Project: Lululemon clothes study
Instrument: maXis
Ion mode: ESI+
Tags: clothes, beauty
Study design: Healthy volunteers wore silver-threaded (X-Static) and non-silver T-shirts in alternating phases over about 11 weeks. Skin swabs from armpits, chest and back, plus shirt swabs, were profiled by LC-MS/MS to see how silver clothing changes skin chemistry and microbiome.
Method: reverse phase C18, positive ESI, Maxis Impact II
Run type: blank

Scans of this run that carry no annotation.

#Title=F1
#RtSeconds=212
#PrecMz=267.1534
107.0854 63%
110.9612 100%
136.0574 67%
139.0751 80%
145.0995 57%
173.0585 100%
181.0768 53%
189.1288 87%
208.9988 80%
230.0725 90%
231.2067 60%
249.1078 73%
251.0053 83%
251.1591 87%
265.1414 83%

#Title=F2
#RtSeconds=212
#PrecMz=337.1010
137.0557 15%
139.0328 19%
167.1009 19%
207.1632 20%
221.0731 25%
241.1342 19%
283.0987 14%
291.1568 15%
293.1788 15%
297.0446 13%
303.0953 20%
315.0439 20%
319.1839 14%
328.0598 15%
333.0592 15%
335.1810 38%
335.2091 17%
337.1036 100%

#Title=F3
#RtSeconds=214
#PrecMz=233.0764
111.1101 9%
163.0784 7%
175.0683 11%
198.1343 9%
202.1178 11%
205.0416 9%
210.1028 11%
217.1494 7%
229.0719 9%
233.0781 100%

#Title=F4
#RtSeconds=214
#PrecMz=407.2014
109.0666 22%
120.0884 26%
135.0857 23%
170.0873 22%
184.1067 27%
237.0877 25%
255.1394 24%
273.9688 24%
293.1001 24%
303.1436 25%
307.1549 23%
313.0391 25%
354.0342 24%
359.1600 23%
389.1856 24%
391.1997 23%
405.1920 63%
407.2050 100%

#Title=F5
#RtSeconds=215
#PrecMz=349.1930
107.0399 9%
113.0624 13%
123.0438 10%
149.0991 10%
187.1101 9%
201.1252 9%
217.1259 10%
249.1030 10%
253.1013 11%
295.1425 11%
301.1670 9%
305.1441 11%
311.8598 11%
313.1498 13%
315.1992 20%
319.1146 10%
347.1753 10%
349.1978 100%

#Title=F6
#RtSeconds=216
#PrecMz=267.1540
93.0725 9%
153.1581 14%
154.0096 20%
167.0621 10%
176.9998 10%
187.1047 10%
189.1231 9%
189.9731 13%
201.0998 16%
210.1605 7%
231.1187 12%
248.0857 13%
249.1502 24%
250.1335 17%
250.9515 9%
251.9336 15%
259.0414 10%
267.1541 100%

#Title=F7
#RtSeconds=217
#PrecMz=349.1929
124.0799 11%
149.0604 12%
163.1065 12%
185.9326 12%
187.0368 17%
188.0622 12%
189.1096 13%
206.1097 11%
213.1070 14%
221.0938 11%
269.1123 14%
288.0694 16%
304.1642 11%
312.2119 12%
318.1267 12%
334.1476 12%
347.1803 11%
349.1960 100%

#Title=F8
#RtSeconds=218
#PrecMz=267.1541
160.9923 22%
168.0702 17%
172.1219 22%
173.0559 13%
189.0302 26%
205.0504 20%
211.0335 12%
213.1245 18%
221.0494 16%
231.1401 16%
233.0636 16%
241.0909 16%
245.0496 14%
248.1236 25%
249.1505 33%
257.0774 20%
262.0117 14%
267.1539 100%

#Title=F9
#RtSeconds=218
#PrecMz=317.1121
97.0253 71%
108.0540 73%
133.0727 100%
149.0603 67%
158.9997 76%
171.1252 69%
177.0873 71%
187.0694 67%
203.0816 76%
211.1317 71%
214.0178 89%
245.1523 71%
250.0816 87%
265.0537 87%
268.0938 76%
277.0629 73%
281.0750 67%
301.1775 80%

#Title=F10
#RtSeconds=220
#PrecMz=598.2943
167.0775 11%
181.0874 11%
184.0739 100%
249.0938 11%
295.1188 11%
305.1060 11%
333.1327 12%
351.2111 17%
353.1508 11%
360.9098 11%
371.1202 13%
373.4565 11%
373.9839 12%
387.1692 11%
389.1427 11%
510.1562 12%
595.3096 21%
596.2916 12%

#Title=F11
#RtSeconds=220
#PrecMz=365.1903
99.0464 100%
107.0503 46%
109.0687 43%
149.0944 52%
165.0964 43%
165.1194 41%
169.1226 39%
183.0976 46%
204.9334 49%
223.0911 52%
270.0834 56%
279.1661 49%
283.0752 51%
285.1396 43%
289.1757 51%
329.1283 44%
349.2656 49%
356.6586 52%

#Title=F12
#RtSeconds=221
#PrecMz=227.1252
105.0324 19%
111.0451 28%
113.0964 19%
119.0845 24%
125.0979 15%
134.9099 25%
136.1154 21%
139.0718 16%
163.1128 20%
165.0350 8%
195.0546 24%
207.9895 25%
209.0333 12%
209.1169 12%
210.1202 13%
216.1090 25%
217.0175 17%
227.1248 100%

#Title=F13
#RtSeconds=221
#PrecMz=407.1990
85.0607 18%
164.0438 21%
173.1397 20%
185.0999 18%
209.9846 16%
221.1145 15%
225.1034 20%
241.0414 21%
251.1186 30%
257.0390 17%
269.1220 15%
306.1714 16%
351.1626 17%
389.2185 16%
391.3221 16%
405.1603 16%
405.1945 22%
407.2049 100%

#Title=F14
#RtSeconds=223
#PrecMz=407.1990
95.0872 13%
107.0462 18%
123.0394 15%
175.0789 15%
189.0712 13%
225.9647 16%
234.9889 17%
236.1106 18%
247.1176 19%
305.1164 17%
309.1089 13%
348.1425 14%
349.1725 15%
374.1224 16%
388.2121 14%
389.0836 13%
405.1877 35%
407.2022 100%

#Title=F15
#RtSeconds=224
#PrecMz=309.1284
85.0625 15%
111.0409 15%
173.1240 14%
187.1157 17%
189.1301 17%
190.1434 15%
193.1512 16%
208.0957 14%
209.1197 16%
211.0941 14%
244.1120 14%
245.1493 14%
273.1718 16%
275.1972 26%
291.1888 15%
300.1451 14%
307.1967 16%
309.1292 100%

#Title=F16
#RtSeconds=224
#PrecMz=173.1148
93.0668 10%
95.0838 30%
107.0854 10%
109.0992 19%
110.1048 11%
112.9799 17%
119.0902 12%
128.1117 12%
137.0966 23%
151.0681 16%
154.8288 8%
154.8635 6%
155.0370 10%
155.1082 100%
155.1685 20%
155.9708 13%
156.1110 27%
173.1187 12%

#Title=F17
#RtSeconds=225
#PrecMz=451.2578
124.0532 53%
189.1123 47%
196.1049 47%
201.1734 53%
241.1589 55%
253.1046 75%
261.1356 55%
288.1673 56%
289.1384 52%
293.1378 48%
333.1242 52%
338.2041 55%
364.0871 55%
366.1114 56%
373.8298 47%
393.2232 70%
449.2075 100%
449.2535 98%

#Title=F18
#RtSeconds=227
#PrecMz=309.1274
113.0986 11%
125.0980 11%
127.0322 16%
137.1048 14%
155.1041 12%
171.1202 16%
177.1352 11%
211.1696 18%
224.0352 12%
233.0820 17%
247.2024 17%
257.8828 13%
265.1156 13%
291.1095 13%
291.1332 13%
291.2000 11%
293.2056 12%
309.1317 100%

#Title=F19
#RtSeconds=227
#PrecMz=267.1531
124.0844 70%
131.0885 83%
157.0996 74%
165.1272 59%
187.1813 78%
191.1390 56%
203.1386 59%
207.1949 13%
231.1389 61%
233.1185 52%
235.1388 26%
236.0711 52%
249.0563 61%
249.0897 100%
251.1318 33%
251.1791 30%
258.0491 48%

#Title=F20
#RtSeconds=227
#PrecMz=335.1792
104.1080 97%
123.1125 78%
167.0687 86%
171.0759 86%
175.1529 62%
181.0502 84%
181.0877 92%
183.0655 100%
224.1008 65%
225.0767 89%
259.1316 68%
269.7237 86%
286.1058 89%
307.1237 78%
316.8813 84%
318.1233 73%
323.0869 76%
333.1661 70%

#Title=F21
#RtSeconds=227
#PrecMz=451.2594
167.0727 23%
175.1213 33%
194.1241 23%
208.1017 23%
211.0567 23%
227.1580 23%
250.1481 35%
251.1327 28%
259.0450 26%
263.1252 32%
285.0827 23%
297.0551 28%
353.1997 27%
362.0952 41%
370.1620 28%
393.2315 24%
435.2165 23%
449.2440 100%

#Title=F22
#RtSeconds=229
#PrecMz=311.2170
95.0858 21%
127.1061 19%
133.1025 20%
151.1156 29%
159.1102 20%
172.0774 30%
177.1271 19%
186.1037 22%
193.1598 35%
211.1658 47%
227.1157 19%
234.0405 36%
259.0800 30%
275.2064 27%
276.1951 19%
293.2070 100%
295.1311 33%
309.1339 28%

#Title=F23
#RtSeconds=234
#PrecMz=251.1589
85.0626 4%
133.1050 4%
141.0905 4%
154.9827 3%
164.0542 5%
169.1047 4%
169.1228 3%
174.9975 4%
207.1519 3%
209.9733 5%
211.1292 3%
221.1148 5%
222.1228 4%
227.9662 5%
231.0465 3%
233.1391 4%
242.0910 4%
251.1612 100%

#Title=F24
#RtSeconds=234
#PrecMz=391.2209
107.0814 31%
151.0781 24%
165.0991 22%
189.1125 23%
192.0377 24%
193.1155 24%
203.1285 34%
217.1379 31%
227.1267 21%
230.0879 21%
231.1222 21%
234.2023 30%
274.9922 30%
337.1324 29%
355.2284 34%
373.1684 20%
373.2202 100%
389.2018 38%

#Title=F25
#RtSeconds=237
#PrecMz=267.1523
141.0929 17%
149.0119 19%
168.1065 26%
173.1347 26%
207.0975 22%
215.0975 26%
217.0969 25%
218.1046 15%
226.1087 19%
243.0587 14%
249.1413 16%
251.0845 17%
251.1697 14%
251.1981 24%
254.0817 15%
255.0986 18%
257.1000 26%
267.1554 100%

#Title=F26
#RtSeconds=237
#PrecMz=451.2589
161.9921 19%
219.1410 19%
223.0944 16%
225.0798 22%
227.1340 17%
239.0692 19%
244.0190 25%
260.1553 16%
265.1352 17%
284.1051 17%
291.3576 19%
306.0707 17%
323.0834 20%
429.3082 17%
433.2533 52%
449.2475 40%
449.3047 28%
451.2585 100%

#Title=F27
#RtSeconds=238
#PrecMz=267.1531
97.9712 16%
123.0417 22%
155.0495 16%
158.0620 22%
179.1073 22%
188.9810 19%
201.1255 19%
207.0887 15%
220.9991 24%
233.1488 15%
238.0118 14%
240.0624 13%
243.0492 8%
245.0683 13%
245.9639 9%
249.1474 13%
264.7168 13%
267.1523 100%

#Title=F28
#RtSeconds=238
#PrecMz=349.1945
113.1028 22%
139.0728 18%
158.0670 26%
175.0749 26%
176.0739 20%
190.0932 26%
201.1227 20%
223.1299 22%
225.0736 26%
231.1310 20%
252.0888 23%
273.8900 20%
294.2095 19%
314.0868 20%
333.1255 20%
340.3796 20%
347.1833 26%
349.1974 100%

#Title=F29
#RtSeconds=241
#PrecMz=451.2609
151.1098 14%
191.0997 17%
223.0854 13%
302.1013 15%
303.1060 14%
318.1553 16%
319.1792 14%
335.1841 34%
336.1812 20%
349.1804 13%
393.2169 25%
406.1507 15%
422.1380 16%
442.0357 16%
449.2166 21%
449.2502 34%
449.2893 23%
451.2648 100%

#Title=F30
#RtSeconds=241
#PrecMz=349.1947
89.0611 14%
99.0385 16%
153.0919 12%
173.0692 16%
180.1055 14%
205.1104 12%
232.1223 20%
245.0622 13%
251.1002 13%
251.1633 13%
257.0041 13%
257.1510 12%
303.1684 14%
305.1550 16%
311.0485 12%
334.2025 14%
347.2220 18%
349.1982 100%

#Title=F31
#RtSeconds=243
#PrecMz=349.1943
136.0877 6%
177.1273 6%
180.1055 6%
189.1125 6%
209.1228 8%
214.0589 6%
231.1402 6%
233.1459 6%
248.1363 8%
251.1241 6%
263.0768 6%
294.1175 6%
294.1414 7%
313.0326 6%
333.1220 6%
333.1729 7%
347.2182 8%
349.1996 100%

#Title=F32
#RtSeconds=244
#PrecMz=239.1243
99.0782 16%
105.0340 26%
117.0635 18%
119.0825 12%
125.0936 15%
145.9718 18%
163.0738 100%
164.0782 17%
167.1088 13%
183.0197 16%
193.0851 11%
195.1299 13%
203.1046 14%
221.0615 19%
227.0530 12%
229.0951 11%
229.1886 17%
231.0572 13%

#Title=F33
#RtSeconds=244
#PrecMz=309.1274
99.0842 12%
117.0959 15%
123.1191 16%
151.0732 14%
167.0727 16%
174.0136 15%
180.1056 14%
182.1989 13%
187.0478 16%
215.0244 12%
235.1602 15%
241.2272 12%
266.1738 12%
286.0958 23%
294.1176 13%
303.0818 13%
307.1443 15%
309.1294 100%

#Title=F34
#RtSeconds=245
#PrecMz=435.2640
111.0789 58%
127.0369 58%
206.1102 63%
207.0719 58%
223.0917 63%
228.1289 73%
233.1219 67%
245.1480 58%
261.1073 79%
269.0835 67%
293.0704 58%
293.1366 67%
299.1703 62%
371.0521 60%
377.2259 60%
401.2216 92%
433.2240 100%
433.2541 87%

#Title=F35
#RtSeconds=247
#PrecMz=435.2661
153.1094 25%
167.0679 21%
208.1021 22%
213.1167 23%
227.1264 60%
231.0862 21%
278.1389 23%
317.1302 28%
319.1538 39%
331.1302 23%
366.9628 20%
372.1579 21%
389.1477 27%
401.2200 26%
419.2755 21%
433.1384 20%
433.1988 38%
435.2707 100%

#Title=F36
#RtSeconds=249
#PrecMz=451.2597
106.0926 68%
109.9986 72%
167.0627 66%
234.0625 55%
235.0967 57%
247.1215 57%
250.0132 70%
251.1217 70%
277.1865 68%
292.1303 68%
310.1647 60%
391.1696 62%
412.6793 81%
432.2706 72%
433.2592 74%
435.1966 62%
439.0813 74%
449.2690 100%

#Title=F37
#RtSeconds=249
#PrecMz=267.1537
91.0549 18%
99.0802 13%
163.1118 12%
178.0536 20%
191.0152 16%
207.1262 15%
213.0753 15%
233.1004 10%
233.1946 14%
248.1270 9%
249.1460 12%
251.0719 7%
263.0478 7%
265.1806 12%
267.1553 100%

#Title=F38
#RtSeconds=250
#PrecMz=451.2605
94.0744 13%
145.0542 13%
183.1033 13%
219.0527 13%
225.0500 12%
290.1692 13%
298.0343 13%
309.1675 25%
319.2113 13%
335.1805 19%
355.1588 13%
361.1184 14%
391.2163 13%
429.2464 13%
433.2530 21%
434.2751 12%
449.2489 25%
451.2655 100%

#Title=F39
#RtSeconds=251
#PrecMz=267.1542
111.0809 15%
155.1191 11%
169.0815 13%
188.0734 19%
212.9271 14%
221.1711 7%
233.0761 16%
233.1855 9%
243.0681 6%
249.0659 12%
249.1492 18%
267.1581 100%

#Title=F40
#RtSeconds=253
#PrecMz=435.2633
136.0623 16%
139.0989 17%
151.0660 18%
166.0577 17%
173.0694 15%
181.0531 19%
183.0307 16%
237.0792 15%
289.1222 17%
309.1202 14%
319.1903 14%
359.1799 17%
378.2370 21%
418.2645 22%
419.2344 18%
433.2172 26%
433.2613 25%
435.2677 100%

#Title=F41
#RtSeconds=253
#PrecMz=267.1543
83.0851 13%
143.0893 10%
165.1145 7%
179.1048 11%
183.0090 15%
189.1318 12%
191.1089 12%
205.0621 14%
235.0840 14%
245.0032 16%
245.0686 13%
246.0517 13%
248.9465 10%
249.1344 10%
251.1638 15%
254.1104 7%
265.2001 10%
267.1561 100%

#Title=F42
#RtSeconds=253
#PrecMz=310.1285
91.0568 92%
123.1214 70%
140.1059 72%
143.0917 95%
161.1340 60%
183.1033 85%
193.1599 62%
231.0647 80%
240.2077 100%
251.1982 75%
259.1606 88%
269.1519 98%
276.2188 65%
279.1324 80%
289.9420 80%
290.1184 65%
291.2014 75%
293.0428 68%

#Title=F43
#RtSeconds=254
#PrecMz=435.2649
145.0278 67%
169.0685 59%
208.0731 59%
226.1268 54%
227.1221 65%
233.9373 54%
235.1298 63%
267.1203 76%
287.0736 78%
299.1218 57%
325.1846 54%
341.1741 57%
377.1492 100%
378.2445 57%
410.1743 61%
419.6950 59%
433.2165 76%
433.2516 91%

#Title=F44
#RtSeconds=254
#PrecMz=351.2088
115.1111 17%
149.0606 14%
163.0763 23%
167.0677 17%
173.9980 17%
175.1478 15%
179.1075 15%
196.1299 24%
199.0328 11%
210.1090 17%
245.1154 19%
245.1435 12%
250.1105 10%
293.1718 15%
317.1263 13%
320.9965 21%
349.1985 30%
351.2124 100%

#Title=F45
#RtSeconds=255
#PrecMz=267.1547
93.0727 9%
99.0445 8%
113.0944 10%
168.0755 12%
175.0318 9%
180.1456 13%
194.1658 9%
195.1076 11%
212.1489 9%
215.0215 9%
215.1705 12%
225.1455 10%
233.1581 10%
235.0869 10%
245.0467 10%
249.1098 13%
249.1538 9%
267.1536 100%

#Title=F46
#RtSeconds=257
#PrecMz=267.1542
101.0544 16%
123.0793 11%
127.0883 11%
135.0744 13%
135.1160 6%
169.0840 10%
187.1159 12%
189.1235 13%
205.1047 14%
249.0595 12%
249.1098 14%
249.1538 6%
251.1697 22%
255.1144 4%
267.1572 100%

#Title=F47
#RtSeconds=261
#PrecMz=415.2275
121.0640 40%
125.0948 50%
169.0841 27%
189.1102 50%
191.1034 25%
216.0537 25%
227.1260 100%
264.1116 29%
267.1223 30%
314.0308 23%
334.2209 23%
337.6629 29%
368.1344 32%
379.1281 25%
379.3181 26%
390.1418 30%
413.2523 26%
415.2336 65%

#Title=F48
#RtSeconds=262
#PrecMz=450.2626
98.1053 44%
125.0557 44%
125.0980 56%
194.1241 40%
245.1994 33%
249.1475 43%
255.0190 44%
256.1301 44%
291.1570 35%
309.1793 33%
310.0062 44%
368.2450 34%
377.1450 38%
380.1405 34%
416.2311 100%
421.1320 33%
422.1216 33%
448.2337 54%

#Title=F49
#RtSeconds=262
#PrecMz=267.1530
149.1285 19%
169.0477 16%
191.1005 26%
194.1019 19%
229.0348 16%
231.1433 5%
238.1225 20%
246.0452 9%
248.9055 16%
249.1821 12%
250.1481 12%
254.8632 12%
262.0345 15%
267.1566 100%

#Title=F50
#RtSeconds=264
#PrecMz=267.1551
86.0646 24%
118.9954 17%
164.0616 31%
181.1169 20%
223.0583 19%
224.0498 20%
225.1183 22%
230.0724 13%
232.9388 10%
247.1645 26%
249.1409 23%
251.0640 31%
251.1598 19%
251.2040 26%
257.9240 10%
267.1534 100%

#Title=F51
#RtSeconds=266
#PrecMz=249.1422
129.0717 95%
135.9461 60%
143.0560 52%
151.0390 60%
164.1308 55%
178.9636 50%
181.0852 45%
196.1969 100%
206.0728 73%
207.1377 35%
229.1043 52%
231.7767 42%
247.1337 40%

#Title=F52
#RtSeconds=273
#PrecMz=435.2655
99.0821 25%
121.0638 21%
143.0963 17%
153.0893 16%
165.0248 18%
177.0530 20%
180.1001 19%
205.1275 17%
239.1192 23%
262.1021 17%
290.1079 19%
300.0866 24%
312.2015 16%
390.2043 17%
397.3531 16%
433.2132 33%
433.2527 24%
435.2709 100%

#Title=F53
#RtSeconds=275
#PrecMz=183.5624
88.9315 39%
93.0727 43%
97.0666 43%
115.1110 44%
127.9857 39%
142.9999 41%
144.9870 39%
158.1448 43%
160.1446 50%
161.0110 86%
163.0319 43%
163.0610 53%
172.0072 47%
172.0543 100%
177.9579 61%
179.0222 87%
181.0377 66%
181.0610 49%

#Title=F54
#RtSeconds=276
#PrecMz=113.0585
113.0593 100%
113.1038 12%

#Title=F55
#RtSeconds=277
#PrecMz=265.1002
147.1242 73%
155.1043 70%
156.0631 68%
183.0952 65%
195.1383 100%
210.8833 51%
224.1010 59%
224.1695 46%
227.0561 59%
242.1903 73%
247.1368 43%
249.1477 68%

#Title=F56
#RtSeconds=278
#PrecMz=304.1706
111.0851 13%
113.0590 100%
137.0629 25%
165.0736 19%
178.0084 20%
201.0438 20%
201.0918 18%
215.0654 19%
215.1823 17%
237.0453 26%
241.1253 16%
243.2078 17%
258.1165 19%
276.8712 14%
285.1736 28%
287.1376 16%
295.0645 14%
297.1068 27%

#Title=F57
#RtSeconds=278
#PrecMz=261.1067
113.0457 40%
113.0605 100%
118.0309 8%
186.9063 23%
187.9014 47%
235.0473 45%
243.1271 24%
258.1069 44%

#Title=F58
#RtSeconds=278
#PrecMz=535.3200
132.0480 23%
174.1004 24%
200.1074 38%
265.1168 24%
291.2626 24%
309.1976 24%
317.0128 24%
341.1593 25%
349.2178 31%
351.1881 26%
389.0883 24%
419.2403 36%
477.2833 60%
503.3295 25%
506.7397 29%
509.3611 29%
533.2991 53%
535.3236 100%

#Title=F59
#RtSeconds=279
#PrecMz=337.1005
173.0901 10%
188.9839 12%
223.1092 11%
277.1031 8%
288.1339 18%
289.1184 12%
293.0154 4%
293.1416 9%
295.0883 14%
295.1362 6%
297.0621 14%
299.1389 7%
307.1657 22%
311.0486 19%
321.1997 12%
335.1821 31%
335.2201 56%
337.1051 100%

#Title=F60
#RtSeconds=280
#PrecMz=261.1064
113.0583 100%
125.0892 30%
183.0628 38%
195.0715 90%
235.0930 75%
245.0722 57%

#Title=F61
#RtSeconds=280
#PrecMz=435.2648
157.0847 14%
163.0406 18%
179.1074 13%
211.0973 18%
211.1320 14%
227.1268 25%
283.0856 15%
299.1216 15%
314.1506 16%
321.1212 13%
340.0345 14%
351.1742 22%
388.1028 14%
389.2413 14%
402.3110 15%
417.2301 19%
433.2205 15%
435.2704 100%

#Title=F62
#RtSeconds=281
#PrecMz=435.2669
93.0727 22%
102.0538 19%
156.0706 18%
169.0400 25%
193.0824 32%
203.1246 28%
223.0677 23%
223.0932 18%
227.1233 24%
245.1372 18%
263.1222 22%
335.1864 18%
393.1173 25%
399.2573 18%
411.4458 28%
417.2670 20%
433.2522 72%
435.2702 100%

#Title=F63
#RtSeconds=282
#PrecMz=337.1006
99.0762 19%
171.0969 15%
245.0655 17%
251.0593 15%
257.0457 15%
257.1192 16%
263.0543 20%
263.0866 17%
267.1267 18%
285.0627 15%
293.1382 19%
319.2291 17%
321.1998 19%
328.1504 17%
335.1813 27%
335.2153 35%
335.2738 15%
337.1023 100%

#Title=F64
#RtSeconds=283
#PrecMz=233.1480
109.0916 12%
121.1011 15%
173.0900 19%
175.1686 20%
196.9197 13%
204.1417 19%
207.0543 17%
211.0248 12%
217.0263 15%
218.1543 14%
233.1507 100%

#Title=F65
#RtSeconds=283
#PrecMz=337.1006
87.0466 18%
125.0980 20%
133.0268 16%
150.1394 15%
161.1262 11%
168.0109 12%
181.0876 10%
193.1208 13%
261.0970 12%
263.0862 11%
265.1803 12%
319.0758 12%
319.1718 17%
326.9498 16%
335.1422 16%
335.1832 14%
335.2229 12%
337.1049 100%

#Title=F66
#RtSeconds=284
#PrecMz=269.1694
91.0529 11%
99.0146 7%
123.1212 7%
175.1369 11%
185.0836 12%
209.0765 10%
216.8942 7%
223.1290 52%
227.0407 6%
234.9431 7%
235.1721 7%
237.1798 11%
245.0513 10%
247.0831 8%
255.1236 11%
258.7852 8%
267.1621 6%
269.1726 100%

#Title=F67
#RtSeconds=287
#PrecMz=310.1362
91.0517 48%
109.0603 27%
125.0399 26%
131.0495 29%
133.0623 43%
137.0642 52%
162.0703 36%
206.0809 32%
207.0827 36%
215.1000 27%
217.0701 26%
235.0724 46%
240.0683 28%
267.1392 27%
278.1245 27%
281.8935 29%
293.2092 52%
310.1400 100%

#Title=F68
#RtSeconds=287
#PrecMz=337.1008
107.0481 14%
167.0672 17%
169.0784 17%
206.0379 16%
224.9269 15%
225.0852 16%
237.2838 17%
239.1003 13%
249.0746 15%
252.8795 16%
289.1855 20%
298.9280 13%
317.1360 16%
320.1968 16%
321.2525 15%
324.9144 16%
335.1307 16%
337.1036 100%

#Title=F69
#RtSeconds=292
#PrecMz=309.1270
79.0546 6%
99.0760 6%
101.0626 6%
145.1047 6%
187.1161 7%
188.0735 6%
189.1145 7%
193.1019 9%
207.0805 7%
209.0223 7%
243.0962 6%
261.0686 6%
275.1801 6%
275.1982 9%
289.1526 7%
293.2105 7%
307.1521 9%
309.1305 100%

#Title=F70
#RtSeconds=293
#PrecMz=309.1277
81.0699 9%
99.0665 9%
161.0331 6%
189.1101 8%
195.1024 9%
199.0274 9%
211.0253 7%
227.0564 12%
236.0471 13%
237.1038 8%
245.0689 7%
263.0787 8%
265.0577 7%
271.0603 7%
272.0809 7%
287.1414 7%
307.1627 7%
309.1305 100%

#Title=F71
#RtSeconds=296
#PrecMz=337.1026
101.0946 14%
161.1570 12%
163.0459 13%
175.0742 10%
227.0413 11%
247.0275 11%
249.0630 13%
267.0977 16%
273.2154 11%
277.1167 18%
318.1700 11%
318.2056 10%
319.0908 11%
321.1574 12%
321.2609 13%
324.9264 18%
335.2187 34%
337.1052 100%

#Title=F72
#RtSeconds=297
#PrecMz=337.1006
83.0852 24%
139.0308 20%
165.1249 19%
187.1325 15%
199.1031 19%
207.0347 17%
249.0912 21%
254.8667 12%
257.0460 19%
277.1631 25%
297.2032 13%
300.8604 23%
313.1352 20%
319.1476 25%
319.1832 13%
335.2123 34%
335.3251 13%
337.1050 100%

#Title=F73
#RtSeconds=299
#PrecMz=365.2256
163.0736 17%
167.1087 21%
169.0658 20%
173.1556 16%
193.0795 15%
213.1043 14%
233.0303 15%
245.0654 16%
251.1570 19%
276.9042 20%
322.2069 17%
328.1178 17%
330.8615 16%
337.1542 22%
344.2153 18%
345.2321 16%
351.2674 16%
365.2274 100%

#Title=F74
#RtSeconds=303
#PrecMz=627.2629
165.0171 42%
227.0538 53%
227.1279 90%
245.0621 39%
280.1145 42%
305.0923 35%
317.1330 57%
355.1949 40%
370.2309 34%
453.1767 38%
457.1732 40%
476.9875 34%
483.2143 39%
607.6911 36%
609.3270 35%
611.3376 54%
625.2771 36%
625.3223 100%
